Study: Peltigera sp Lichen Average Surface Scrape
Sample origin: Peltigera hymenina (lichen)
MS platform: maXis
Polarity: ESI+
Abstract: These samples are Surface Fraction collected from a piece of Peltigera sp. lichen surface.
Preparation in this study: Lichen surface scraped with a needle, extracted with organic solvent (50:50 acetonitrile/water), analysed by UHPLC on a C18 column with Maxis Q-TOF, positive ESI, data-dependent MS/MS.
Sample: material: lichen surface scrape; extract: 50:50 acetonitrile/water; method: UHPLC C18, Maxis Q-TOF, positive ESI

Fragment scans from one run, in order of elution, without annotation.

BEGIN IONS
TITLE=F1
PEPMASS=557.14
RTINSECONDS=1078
98.14 21
251.11 21
353.92 21
489.31 32
519.63 21
554.36 44
554.86 26
555.35 43
557.15 999
557.37 22
END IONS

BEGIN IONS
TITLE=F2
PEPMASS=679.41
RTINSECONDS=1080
219.17 34
298.27 26
422.46 27
431.37 27
535.48 44
627.46 29
646.37 30
677.40 35
679.42 999
679.60 26
END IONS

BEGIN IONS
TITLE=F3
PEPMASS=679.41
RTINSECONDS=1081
94.79 59
132.99 60
295.08 56
443.75 56
535.48 61
642.93 57
677.13 56
677.46 83
679.42 999
679.53 95
END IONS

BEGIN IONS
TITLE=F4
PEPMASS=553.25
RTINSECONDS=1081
207.33 265
217.11 234
221.08 296
361.91 239
371.10 300
371.15 230
395.35 243
459.37 248
537.52 354
553.25 999
END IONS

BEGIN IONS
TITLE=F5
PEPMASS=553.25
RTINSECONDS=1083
216.92 267
299.19 340
300.19 429
371.10 361
372.10 298
387.22 272
419.19 403
553.25 999
553.44 340
553.47 272
END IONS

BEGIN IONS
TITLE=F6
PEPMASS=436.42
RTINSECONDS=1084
197.09 626
301.30 638
311.00 710
329.17 626
339.35 999
357.35 999
358.35 842
371.15 831
395.40 626
436.43 782
END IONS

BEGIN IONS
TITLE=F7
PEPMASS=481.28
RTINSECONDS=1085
197.00 67
321.34 79
354.92 81
355.23 102
441.29 102
461.43 230
462.42 75
479.44 567
481.29 999
481.45 122
END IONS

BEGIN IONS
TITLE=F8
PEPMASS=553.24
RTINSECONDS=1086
162.96 697
226.96 604
277.23 546
282.27 732
301.22 906
336.87 685
352.90 639
385.19 627
525.96 662
553.26 999
END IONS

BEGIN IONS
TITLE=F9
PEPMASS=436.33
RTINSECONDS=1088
103.09 25
197.91 23
265.11 22
281.19 22
301.29 31
320.87 39
326.62 25
357.35 48
390.86 22
436.34 999
END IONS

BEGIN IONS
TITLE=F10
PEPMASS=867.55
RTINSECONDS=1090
226.95 86
361.66 60
436.19 81
436.34 999
437.34 250
455.31 68
456.28 71
456.32 85
865.73 77
867.56 259
END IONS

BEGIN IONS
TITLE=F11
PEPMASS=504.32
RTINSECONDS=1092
179.25 54
226.95 55
265.96 56
354.13 67
357.16 52
436.34 999
437.34 276
438.34 76
461.37 60
501.40 56
END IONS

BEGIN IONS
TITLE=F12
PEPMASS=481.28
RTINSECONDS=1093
321.33 201
414.35 120
441.30 213
461.43 664
462.43 281
463.45 165
479.35 155
479.44 557
481.29 999
481.44 122
END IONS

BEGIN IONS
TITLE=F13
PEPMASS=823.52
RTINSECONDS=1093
157.09 85
232.97 89
407.31 133
412.89 87
436.34 248
461.19 89
481.20 89
500.24 102
787.48 91
823.54 999
END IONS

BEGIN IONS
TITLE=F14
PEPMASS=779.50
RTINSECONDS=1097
161.02 110
171.98 92
184.08 376
187.04 96
226.95 204
579.86 108
671.84 92
775.53 161
776.54 152
779.51 999
END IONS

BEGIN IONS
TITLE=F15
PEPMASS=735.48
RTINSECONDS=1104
217.11 81
226.95 104
362.92 117
385.91 78
430.91 84
455.31 91
587.55 88
597.48 76
735.48 999
735.57 113
END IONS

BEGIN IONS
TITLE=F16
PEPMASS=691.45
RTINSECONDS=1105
97.10 75
157.07 95
226.95 70
364.15 68
390.19 72
435.46 68
573.34 70
645.47 90
689.55 109
691.46 999
END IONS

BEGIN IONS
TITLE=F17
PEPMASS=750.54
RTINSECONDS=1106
95.58 114
167.00 109
210.08 103
226.94 204
270.99 124
377.33 124
469.35 101
697.58 105
709.38 105
750.55 999
END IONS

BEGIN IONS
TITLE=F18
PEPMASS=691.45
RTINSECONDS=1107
140.97 59
153.88 76
177.90 61
226.95 77
430.32 72
487.34 56
671.40 75
687.45 109
689.61 60
691.46 999
END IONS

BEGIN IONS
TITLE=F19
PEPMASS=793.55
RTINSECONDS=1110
158.97 78
184.07 140
226.81 81
226.96 114
269.33 83
377.33 88
592.81 110
757.06 94
775.59 81
793.56 999
END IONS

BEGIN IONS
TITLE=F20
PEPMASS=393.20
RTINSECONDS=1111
66.58 43
138.30 45
149.02 58
164.01 37
173.08 39
325.21 36
391.27 48
391.32 39
392.80 43
393.21 999
END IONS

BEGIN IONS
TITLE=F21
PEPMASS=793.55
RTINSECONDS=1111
158.96 86
173.74 82
313.23 92
350.14 87
376.31 121
418.98 86
434.88 91
782.66 97
793.56 999
793.69 113
END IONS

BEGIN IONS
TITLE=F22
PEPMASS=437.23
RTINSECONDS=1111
132.10 129
227.03 108
299.27 93
357.35 195
358.36 108
367.18 110
371.16 91
422.34 91
437.23 999
437.38 98
END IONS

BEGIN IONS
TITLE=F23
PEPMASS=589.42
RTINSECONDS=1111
74.18 78
90.58 80
117.34 83
173.08 230
217.10 109
226.95 78
388.25 77
555.37 81
587.51 104
589.42 999
END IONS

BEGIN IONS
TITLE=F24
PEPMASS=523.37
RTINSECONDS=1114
229.19 72
271.15 69
320.89 72
388.86 87
414.20 71
451.02 78
455.31 108
480.36 90
501.33 77
523.37 999
END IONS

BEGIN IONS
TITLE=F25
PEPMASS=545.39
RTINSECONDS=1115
163.15 43
215.16 46
226.95 47
285.88 44
365.92 44
382.28 52
448.87 45
500.37 50
508.37 45
545.40 999
END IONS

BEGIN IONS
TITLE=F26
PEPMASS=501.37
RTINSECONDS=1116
112.48 97
158.96 115
184.89 105
226.95 333
362.92 97
437.23 145
441.37 101
467.29 136
499.38 137
501.38 999
END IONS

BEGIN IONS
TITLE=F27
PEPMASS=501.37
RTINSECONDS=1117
158.97 93
226.95 293
228.95 54
300.97 40
362.92 109
454.65 40
458.44 38
499.27 55
499.36 83
501.37 999
END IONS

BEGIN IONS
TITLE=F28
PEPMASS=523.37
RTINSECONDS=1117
182.88 53
261.13 49
383.27 49
410.51 59
455.33 72
463.35 71
463.40 52
464.52 56
521.42 62
523.38 999
END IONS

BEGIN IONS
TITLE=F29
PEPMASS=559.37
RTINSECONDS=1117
208.02 67
289.91 62
373.22 62
439.25 62
450.16 71
472.19 71
488.18 65
514.37 63
559.13 557
559.38 999
END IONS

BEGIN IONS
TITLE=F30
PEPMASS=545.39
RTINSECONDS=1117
56.39 131
123.12 94
193.08 98
203.19 111
323.14 150
343.21 98
449.37 118
476.27 101
527.44 118
545.40 999
END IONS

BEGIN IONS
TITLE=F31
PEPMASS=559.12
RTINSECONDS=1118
229.66 19
299.08 20
313.39 21
343.14 21
366.66 19
555.85 20
557.46 23
559.13 999
559.30 25
559.38 637
END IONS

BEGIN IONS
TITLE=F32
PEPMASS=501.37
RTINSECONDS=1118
210.61 56
226.95 158
395.30 56
409.33 56
440.27 51
456.55 55
462.38 57
482.33 52
501.26 79
501.37 999
END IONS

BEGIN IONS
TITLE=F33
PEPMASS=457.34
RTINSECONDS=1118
109.26 32
181.12 37
233.34 32
272.75 36
319.14 33
336.22 32
399.91 33
455.27 34
455.31 395
457.35 999
END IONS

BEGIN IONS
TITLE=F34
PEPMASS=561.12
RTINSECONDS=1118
301.21 31
503.93 33
544.03 37
550.08 33
551.33 31
559.13 999
559.38 704
559.50 53
561.13 554
561.39 85
END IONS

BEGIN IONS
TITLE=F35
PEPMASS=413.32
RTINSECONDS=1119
115.44 57
163.16 57
171.79 58
235.58 65
246.14 61
279.38 63
371.16 64
413.18 90
413.28 157
413.32 999
END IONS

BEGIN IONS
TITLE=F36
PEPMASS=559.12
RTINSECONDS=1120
226.94 18
246.12 14
357.06 20
489.54 13
556.33 24
557.15 16
559.13 999
559.38 295
559.46 17
559.50 23
END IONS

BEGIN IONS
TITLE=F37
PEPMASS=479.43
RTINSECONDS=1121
217.11 93
321.33 166
322.34 127
421.37 164
441.29 186
461.43 335
462.43 180
477.42 120
479.38 105
479.44 999
END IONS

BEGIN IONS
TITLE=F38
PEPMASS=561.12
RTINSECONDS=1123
362.92 109
474.41 131
485.88 113
493.14 116
558.41 179
559.13 999
559.38 888
559.51 148
560.86 122
561.12 395
END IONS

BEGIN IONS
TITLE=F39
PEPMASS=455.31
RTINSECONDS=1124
125.13 61
141.10 61
314.06 61
330.25 71
371.16 194
408.35 58
452.81 65
453.27 69
453.78 100
455.31 999
END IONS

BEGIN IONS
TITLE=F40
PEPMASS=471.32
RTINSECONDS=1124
57.20 94
116.06 75
132.98 76
200.95 125
226.17 70
226.96 72
245.76 69
265.95 122
469.32 109
471.33 999
END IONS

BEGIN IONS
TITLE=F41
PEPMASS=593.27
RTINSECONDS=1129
173.08 111
460.23 143
461.22 188
506.23 73
533.26 227
534.26 166
565.28 96
591.39 75
593.27 999
593.50 92
END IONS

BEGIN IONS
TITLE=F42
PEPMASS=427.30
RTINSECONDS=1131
132.08 32
158.96 45
204.06 37
226.95 205
257.17 33
294.94 55
321.19 35
357.14 46
425.28 41
427.30 999
END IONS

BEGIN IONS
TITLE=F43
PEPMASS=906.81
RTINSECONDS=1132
107.82 121
110.44 123
158.96 166
226.95 999
461.44 136
498.90 140
504.92 127
568.89 117
634.88 117
702.86 242
END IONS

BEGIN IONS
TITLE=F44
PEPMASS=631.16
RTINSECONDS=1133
158.96 148
226.95 276
327.24 96
362.93 246
430.91 287
629.42 97
629.49 175
631.17 999
631.40 104
631.45 123
END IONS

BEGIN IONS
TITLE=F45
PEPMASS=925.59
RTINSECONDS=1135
158.96 154
226.95 185
243.94 140
429.33 132
430.91 148
719.85 138
860.99 130
922.01 999
923.01 374
925.60 253
END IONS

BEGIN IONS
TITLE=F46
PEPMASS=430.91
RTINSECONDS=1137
141.60 78
147.13 73
158.96 273
226.95 999
371.17 102
397.64 70
428.26 77
428.32 92
429.31 127
431.30 100
END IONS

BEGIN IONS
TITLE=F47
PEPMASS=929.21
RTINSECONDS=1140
134.00 111
236.17 109
301.21 111
302.21 116
321.17 109
408.33 111
500.26 111
925.61 122
929.08 113
929.23 999
END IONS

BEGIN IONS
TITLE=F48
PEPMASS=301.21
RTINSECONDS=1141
48.14 50
157.12 51
164.70 49
184.89 58
215.93 52
230.18 57
235.74 59
301.10 56
301.15 134
301.21 999
END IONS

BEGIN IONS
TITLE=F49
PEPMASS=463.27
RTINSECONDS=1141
131.05 36
286.58 36
317.25 45
355.22 100
356.22 57
393.21 84
394.22 40
419.23 39
460.77 41
463.28 999
END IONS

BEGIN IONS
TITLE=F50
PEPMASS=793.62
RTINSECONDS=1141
136.07 182
192.13 232
220.16 178
221.17 868
236.16 234
250.18 715
266.17 294
408.31 576
409.31 278
793.52 999
END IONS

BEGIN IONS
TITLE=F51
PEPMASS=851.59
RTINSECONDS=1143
92.73 96
189.14 131
226.95 128
301.21 145
370.21 94
437.18 99
463.28 152
575.06 96
808.00 113
851.61 999
END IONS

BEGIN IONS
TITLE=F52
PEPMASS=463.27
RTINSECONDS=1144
147.06 72
158.97 96
226.95 93
355.22 74
356.22 68
393.20 155
394.22 107
396.11 62
460.19 64
463.28 999
END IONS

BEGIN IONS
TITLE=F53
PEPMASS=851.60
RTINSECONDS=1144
50.51 78
226.95 185
265.96 88
301.20 213
363.31 85
437.18 82
463.29 93
848.78 90
849.01 128
851.60 999
END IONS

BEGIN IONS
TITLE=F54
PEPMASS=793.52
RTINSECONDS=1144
174.08 109
200.94 98
218.92 107
270.09 102
301.22 105
386.86 100
459.78 100
518.33 116
791.73 107
793.53 999
END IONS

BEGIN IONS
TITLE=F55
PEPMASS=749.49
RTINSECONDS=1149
118.97 118
197.97 135
217.10 170
226.95 142
303.39 107
362.93 157
421.16 114
711.37 122
749.50 999
749.67 135
END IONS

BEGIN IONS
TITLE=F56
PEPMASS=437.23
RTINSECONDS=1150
130.45 100
173.08 93
357.35 166
371.16 239
371.22 93
417.35 82
435.28 108
437.23 999
437.29 127
437.40 107
END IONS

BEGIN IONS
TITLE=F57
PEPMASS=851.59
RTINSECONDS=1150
101.41 107
158.96 411
166.13 109
226.95 417
362.92 395
369.22 119
389.21 109
437.18 130
848.48 109
851.60 999
END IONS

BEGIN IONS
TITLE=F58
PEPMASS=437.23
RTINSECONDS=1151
129.06 84
308.20 75
333.21 78
339.17 75
340.35 106
357.36 149
371.16 151
437.24 999
437.31 182
437.58 75
END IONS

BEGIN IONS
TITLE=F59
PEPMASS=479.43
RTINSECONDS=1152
321.33 147
421.35 131
423.38 71
441.30 153
454.86 72
461.43 344
462.42 164
477.30 75
477.40 72
479.44 999
END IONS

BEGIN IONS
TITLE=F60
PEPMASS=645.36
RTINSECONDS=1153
134.37 130
158.96 999
160.96 173
438.19 141
578.39 164
643.44 148
643.51 150
643.56 176
645.37 326
645.61 166
END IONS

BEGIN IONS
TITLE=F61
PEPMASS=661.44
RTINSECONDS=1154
212.98 62
217.10 113
239.96 62
441.30 66
575.26 61
628.41 58
657.43 60
658.51 79
659.47 117
661.45 999
END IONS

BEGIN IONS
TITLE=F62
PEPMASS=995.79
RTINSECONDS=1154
226.95 141
409.38 156
449.37 331
467.39 111
507.38 101
509.39 999
510.40 328
527.41 466
528.41 157
995.80 464
END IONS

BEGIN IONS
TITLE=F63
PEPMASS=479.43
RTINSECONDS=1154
158.97 98
217.10 138
229.83 116
321.33 180
421.27 98
421.35 143
441.30 239
461.43 572
462.43 319
479.44 999
END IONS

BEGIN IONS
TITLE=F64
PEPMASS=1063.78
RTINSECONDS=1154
226.95 114
440.19 58
463.20 62
509.39 85
573.15 68
577.38 999
578.38 263
579.40 102
580.51 86
1063.79 61
END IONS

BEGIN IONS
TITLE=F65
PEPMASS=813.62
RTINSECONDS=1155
217.10 77
326.87 71
327.23 999
328.23 124
329.24 75
809.56 77
811.71 62
813.64 173
813.71 75
813.77 70
END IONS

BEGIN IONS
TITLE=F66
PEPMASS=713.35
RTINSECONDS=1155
113.00 88
158.96 257
166.57 85
226.95 999
240.73 85
302.23 95
709.14 88
710.55 131
711.15 160
713.50 106
END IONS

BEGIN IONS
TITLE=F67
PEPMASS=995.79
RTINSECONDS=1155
449.37 211
450.38 137
507.38 97
509.40 999
510.39 453
511.40 90
527.40 826
528.41 288
529.41 94
995.80 666
END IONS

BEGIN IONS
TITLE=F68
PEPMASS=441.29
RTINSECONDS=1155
51.39 121
87.43 101
167.91 86
315.15 94
315.27 94
351.37 90
421.35 182
438.24 147
439.24 96
441.30 999
END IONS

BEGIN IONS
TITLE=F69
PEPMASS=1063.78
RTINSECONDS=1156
158.96 50
226.95 61
260.79 48
327.19 43
362.93 44
493.62 44
577.38 999
577.77 53
578.39 424
1063.78 107
END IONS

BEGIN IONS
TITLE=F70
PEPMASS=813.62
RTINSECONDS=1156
226.95 169
327.22 999
328.23 229
329.17 102
329.24 308
330.18 126
362.93 115
386.24 105
456.28 114
813.63 235
END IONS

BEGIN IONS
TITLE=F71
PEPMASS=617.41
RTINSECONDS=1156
173.08 125
199.05 102
481.27 94
505.78 104
598.57 84
614.44 153
615.54 91
615.59 121
617.42 999
617.58 141
END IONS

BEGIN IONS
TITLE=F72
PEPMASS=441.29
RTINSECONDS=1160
218.86 56
282.39 49
371.16 112
372.17 54
421.36 59
438.41 68
439.27 61
439.38 51
441.24 61
441.30 999
END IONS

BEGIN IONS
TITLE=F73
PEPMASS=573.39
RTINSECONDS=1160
135.79 61
173.07 60
369.77 66
371.17 64
444.04 60
509.40 91
571.51 63
573.40 999
573.47 192
573.55 65
END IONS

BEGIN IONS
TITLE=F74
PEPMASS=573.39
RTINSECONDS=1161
101.42 61
224.95 61
236.14 109
274.01 62
385.26 62
498.95 65
515.39 62
571.48 140
573.40 999
573.47 206
END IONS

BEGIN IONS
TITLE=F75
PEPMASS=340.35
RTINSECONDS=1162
120.64 123
186.27 95
212.01 109
214.22 88
263.40 132
265.20 101
268.17 99
334.21 90
340.29 150
340.36 999
END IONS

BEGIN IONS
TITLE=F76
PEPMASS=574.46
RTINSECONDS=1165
72.44 357
193.14 340
223.21 285
236.14 999
507.38 592
509.38 380
511.80 313
515.38 290
574.40 848
574.47 870
END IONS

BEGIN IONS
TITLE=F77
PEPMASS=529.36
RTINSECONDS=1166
123.12 76
158.97 104
174.08 73
193.08 76
193.16 74
328.79 74
485.34 77
487.38 78
529.37 999
529.44 103
END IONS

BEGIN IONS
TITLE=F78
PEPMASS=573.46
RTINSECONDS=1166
226.95 286
236.14 387
336.26 215
507.39 209
513.43 225
527.42 188
569.87 205
571.45 235
573.40 999
573.47 720
END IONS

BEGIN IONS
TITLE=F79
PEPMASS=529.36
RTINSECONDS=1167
221.19 113
226.95 153
303.82 99
432.39 109
488.96 107
525.85 101
526.33 111
527.39 127
529.37 999
529.47 101
END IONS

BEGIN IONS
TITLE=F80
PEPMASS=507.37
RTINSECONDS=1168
137.14 98
192.19 98
217.09 96
219.19 104
377.79 95
437.24 269
441.30 252
469.32 98
505.42 115
507.38 999
END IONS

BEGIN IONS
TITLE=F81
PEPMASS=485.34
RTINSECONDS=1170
151.14 104
338.96 110
350.18 124
441.29 265
442.30 249
483.35 144
483.36 136
483.38 108
485.28 213
485.34 999
END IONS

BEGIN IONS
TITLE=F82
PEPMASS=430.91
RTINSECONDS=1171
48.19 75
158.96 204
166.39 71
226.95 999
294.94 85
362.93 116
428.28 90
428.34 96
428.73 94
429.33 107
END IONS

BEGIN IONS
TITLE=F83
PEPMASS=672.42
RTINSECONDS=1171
226.95 181
253.07 115
265.96 152
316.27 140
430.91 218
654.60 183
668.63 140
669.51 138
670.44 152
672.44 999
END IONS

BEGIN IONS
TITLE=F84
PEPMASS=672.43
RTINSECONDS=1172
226.95 186
265.96 136
363.24 88
430.92 201
469.92 128
537.91 92
605.89 121
670.43 138
670.59 137
672.43 999
END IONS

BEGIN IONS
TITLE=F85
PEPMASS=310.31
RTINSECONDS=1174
47.82 76
125.10 76
150.04 84
171.16 80
226.21 77
243.94 74
275.27 135
293.28 234
308.56 80
310.31 999
END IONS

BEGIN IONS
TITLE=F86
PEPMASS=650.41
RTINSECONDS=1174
217.10 116
226.95 120
317.20 72
515.87 66
581.39 78
647.43 330
648.45 78
648.60 66
648.91 65
650.42 999
END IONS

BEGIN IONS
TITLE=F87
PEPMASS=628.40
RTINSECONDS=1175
190.05 68
423.26 65
441.30 77
559.23 63
561.10 69
625.49 88
625.94 90
626.42 97
628.41 999
628.49 94
END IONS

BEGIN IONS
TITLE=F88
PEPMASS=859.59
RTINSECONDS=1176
194.17 110
226.95 395
362.93 157
397.29 117
441.30 999
442.30 424
498.90 117
703.87 138
859.54 114
859.59 161
END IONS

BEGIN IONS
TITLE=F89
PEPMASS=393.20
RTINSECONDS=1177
104.35 39
173.09 74
246.40 32
323.25 34
333.26 34
352.98 37
375.28 37
391.29 33
393.21 999
393.31 141
END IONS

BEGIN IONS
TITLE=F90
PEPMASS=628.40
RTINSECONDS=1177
107.97 56
226.95 66
298.20 55
329.22 56
585.45 54
585.54 54
625.60 56
626.49 74
626.83 69
628.41 999
END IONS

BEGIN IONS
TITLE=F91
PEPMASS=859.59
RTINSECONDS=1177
226.95 265
315.11 109
321.72 98
381.30 109
441.29 999
442.30 649
443.31 107
566.90 101
599.50 100
859.62 101
END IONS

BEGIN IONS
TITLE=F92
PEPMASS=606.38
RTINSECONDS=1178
117.27 90
226.95 152
294.93 104
401.93 62
430.90 65
469.91 149
603.40 81
604.39 65
606.39 999
606.47 98
END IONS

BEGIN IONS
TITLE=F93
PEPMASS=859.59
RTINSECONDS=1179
133.98 77
226.95 235
315.15 71
362.93 84
410.98 67
441.29 999
442.30 366
515.90 114
583.29 87
605.22 76
END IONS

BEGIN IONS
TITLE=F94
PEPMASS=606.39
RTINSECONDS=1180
158.96 66
226.95 64
575.89 46
595.40 62
603.41 52
603.75 43
604.41 70
604.52 80
606.39 999
606.64 44
END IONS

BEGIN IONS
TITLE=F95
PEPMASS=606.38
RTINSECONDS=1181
173.08 64
247.17 41
265.96 54
408.24 44
603.40 70
603.48 64
604.42 100
604.51 57
604.72 45
606.40 999
END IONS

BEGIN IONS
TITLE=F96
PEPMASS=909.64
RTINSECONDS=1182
158.97 180
226.95 714
265.96 154
294.94 262
362.93 178
498.89 168
634.87 152
770.85 188
909.65 999
909.78 233
END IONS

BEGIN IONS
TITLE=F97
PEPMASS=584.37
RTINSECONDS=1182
226.95 146
243.17 31
267.07 38
362.93 70
447.89 56
498.88 36
581.51 33
582.42 46
584.38 999
584.66 33
END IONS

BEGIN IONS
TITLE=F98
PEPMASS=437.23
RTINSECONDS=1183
97.05 108
228.30 104
260.63 95
293.65 114
357.36 191
371.17 290
421.36 153
435.31 197
437.23 999
437.36 116
END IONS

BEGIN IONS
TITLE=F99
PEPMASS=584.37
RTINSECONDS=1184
158.96 40
226.95 66
243.94 33
285.86 28
430.91 32
431.92 25
447.90 34
581.91 54
584.29 25
584.38 999
END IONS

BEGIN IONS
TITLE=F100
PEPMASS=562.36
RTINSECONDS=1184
158.96 173
226.95 340
307.59 105
362.92 119
430.91 297
493.10 102
559.37 132
559.52 134
560.48 107
562.37 999
END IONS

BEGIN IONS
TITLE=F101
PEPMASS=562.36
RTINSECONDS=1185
158.97 54
226.95 109
362.92 108
430.92 143
559.39 86
559.51 91
560.50 71
560.53 82
562.37 999
562.53 43
END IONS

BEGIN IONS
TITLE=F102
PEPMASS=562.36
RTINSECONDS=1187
158.96 36
226.95 70
362.92 81
430.91 89
551.37 39
559.38 64
559.51 75
560.39 74
560.55 38
562.37 999
END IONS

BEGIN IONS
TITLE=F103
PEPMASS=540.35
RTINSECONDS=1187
148.99 107
226.44 109
226.95 146
270.98 107
401.95 231
441.30 207
473.31 115
529.36 105
537.44 156
540.35 999
END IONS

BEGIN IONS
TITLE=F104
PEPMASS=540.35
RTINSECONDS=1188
158.96 58
166.38 56
226.95 101
259.12 76
265.96 64
404.92 57
441.29 114
472.96 74
537.56 56
540.36 999
END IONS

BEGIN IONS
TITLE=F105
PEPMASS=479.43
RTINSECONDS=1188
97.06 76
103.07 76
321.32 251
365.30 133
422.36 97
441.29 258
442.30 105
461.42 259
462.43 215
479.44 999
END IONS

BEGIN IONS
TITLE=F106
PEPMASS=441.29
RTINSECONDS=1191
65.33 44
226.59 39
300.90 42
317.21 35
371.16 100
372.16 69
403.39 39
438.24 78
439.28 33
441.30 999
END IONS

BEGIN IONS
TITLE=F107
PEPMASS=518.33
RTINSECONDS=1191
177.11 82
226.95 187
243.94 87
313.18 74
453.17 78
515.36 131
515.41 76
518.20 70
518.34 999
518.41 83
END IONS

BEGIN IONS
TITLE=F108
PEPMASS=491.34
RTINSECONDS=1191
123.90 92
143.73 84
176.14 89
199.53 84
226.95 133
239.11 94
489.31 106
489.36 128
489.44 92
491.35 999
END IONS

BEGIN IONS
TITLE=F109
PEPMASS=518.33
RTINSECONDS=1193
124.39 37
272.17 40
351.27 38
395.22 37
451.37 43
481.21 37
515.41 41
516.37 96
518.34 999
518.45 37
END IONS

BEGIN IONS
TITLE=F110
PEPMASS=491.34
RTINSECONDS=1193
166.07 63
226.95 63
282.18 68
345.14 60
352.89 107
449.31 61
460.31 73
489.24 66
489.38 107
491.35 999
END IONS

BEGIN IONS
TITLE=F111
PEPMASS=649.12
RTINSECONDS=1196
158.96 124
226.95 210
362.93 139
422.20 118
447.91 120
510.40 175
511.41 155
647.43 277
649.12 999
649.44 131
END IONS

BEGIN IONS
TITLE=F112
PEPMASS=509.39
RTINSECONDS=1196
137.13 109
173.09 100
189.16 103
341.31 94
391.32 102
441.30 290
442.31 133
506.89 98
507.33 100
509.40 999
END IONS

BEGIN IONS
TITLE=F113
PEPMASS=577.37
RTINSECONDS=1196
71.03 118
158.97 109
430.91 135
441.29 184
442.28 118
449.36 116
509.40 999
510.40 217
575.46 118
577.38 285
END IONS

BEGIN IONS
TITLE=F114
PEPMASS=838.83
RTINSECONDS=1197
158.96 153
226.95 999
227.96 104
294.94 164
362.92 270
430.91 322
566.88 406
634.87 153
702.87 188
770.85 119
END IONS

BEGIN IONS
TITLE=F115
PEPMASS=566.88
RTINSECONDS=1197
48.25 95
158.96 291
226.95 999
294.94 205
362.93 476
430.91 301
496.32 163
496.82 95
509.39 291
510.40 142
END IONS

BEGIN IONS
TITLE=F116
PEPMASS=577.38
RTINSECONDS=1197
161.83 85
245.23 123
371.16 122
441.29 92
449.38 92
509.39 999
510.40 363
511.39 267
575.41 100
577.39 237
END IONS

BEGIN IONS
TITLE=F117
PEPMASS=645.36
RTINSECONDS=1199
158.96 535
174.94 104
217.11 115
226.95 117
271.24 109
353.51 104
498.90 120
509.40 999
510.40 425
645.48 195
END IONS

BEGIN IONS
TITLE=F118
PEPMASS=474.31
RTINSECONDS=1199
172.14 78
362.94 87
387.18 80
432.29 93
462.94 87
471.28 83
471.33 109
474.32 999
474.43 93
474.65 82
END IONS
